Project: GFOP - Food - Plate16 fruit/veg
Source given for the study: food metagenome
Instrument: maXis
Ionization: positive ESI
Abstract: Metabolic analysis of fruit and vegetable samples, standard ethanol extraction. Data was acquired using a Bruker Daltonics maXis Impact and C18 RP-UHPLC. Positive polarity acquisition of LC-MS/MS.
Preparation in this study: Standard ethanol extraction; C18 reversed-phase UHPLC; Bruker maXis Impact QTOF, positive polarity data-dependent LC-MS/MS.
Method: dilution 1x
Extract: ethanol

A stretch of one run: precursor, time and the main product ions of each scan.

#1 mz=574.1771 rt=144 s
145.0279=6%, 177.0545=16%, 190.0848=5%, 215.0676=7%,
236.0932=95%, 237.0929=15%, 272.0917=42%, 273.0973=7%,
290.1020=69%, 291.1070=13%, 308.1148=100%, 309.1198=21%

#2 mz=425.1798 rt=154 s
113.0249=4%, 121.0654=22%, 203.0483=5%, 233.0092=11%,
251.0230=10%, 293.0337=5%, 425.1786=100%

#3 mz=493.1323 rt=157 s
127.0380=6%, 133.0646=16%, 145.0223=4%, 165.0495=4%,
177.0574=4%, 183.1009=6%, 185.0322=4%, 331.0980=7%,
332.1051=4%, 493.1310=100%

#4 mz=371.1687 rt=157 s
117.0356=5%, 119.0502=4%, 130.0892=4%, 145.0289=15%,
147.0446=35%, 148.0508=6%, 149.0561=4%, 177.0547=19%,
259.0816=3%, 369.1548=13%, 371.1692=100%

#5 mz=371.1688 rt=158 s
117.0319=3%, 145.0275=11%, 147.0424=20%, 149.0609=7%,
177.0551=14%, 178.0576=4%, 259.0827=3%, 289.0550=4%,
341.1669=3%, 369.1511=4%, 371.1686=100%

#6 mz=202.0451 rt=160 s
92.0490=4%, 131.0589=15%, 143.0611=3%, 175.0324=74%,
176.0357=6%, 176.9830=3%, 177.0213=7%, 195.0385=4%,
202.0429=100%

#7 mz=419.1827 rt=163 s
106.0294=8%, 121.0650=100%, 122.0689=5%, 124.0403=11%,
138.0544=6%, 145.0303=8%, 152.1081=14%, 165.0902=11%,
177.0544=10%, 268.0814=51%, 269.0883=6%, 419.1814=37%

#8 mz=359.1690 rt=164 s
95.0478=4%, 116.0627=3%, 145.0292=21%, 146.0322=6%,
149.0620=7%, 150.0910=12%, 177.0536=40%, 203.0533=4%,
341.1644=8%, 359.1689=100%

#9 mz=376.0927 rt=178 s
98.9752=3%, 117.0342=4%, 145.0287=30%, 146.0322=3%,
149.0600=4%, 177.0551=100%, 178.0581=8%, 185.0407=5%,
195.0650=17%, 201.0067=3%, 219.0193=4%, 237.0285=13%,
269.0346=3%, 287.0436=8%

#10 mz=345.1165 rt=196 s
93.0679=13%, 109.0641=21%, 121.1020=17%, 131.0867=17%,
145.0292=11%, 149.0593=9%, 149.0963=60%, 165.0919=9%,
167.1062=100%, 177.0562=11%, 185.1160=16%, 301.1282=8%,
343.1299=8%, 345.1174=30%

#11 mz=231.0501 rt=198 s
98.9753=2%, 162.0302=2%, 189.0333=5%, 190.0196=26%,
191.0201=5%, 217.0302=100%, 218.0346=12%, 219.0184=3%

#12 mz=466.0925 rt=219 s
121.0653=3%, 200.0266=3%, 201.0355=17%, 202.0407=3%,
218.0385=100%, 219.0419=12%, 220.0344=4%
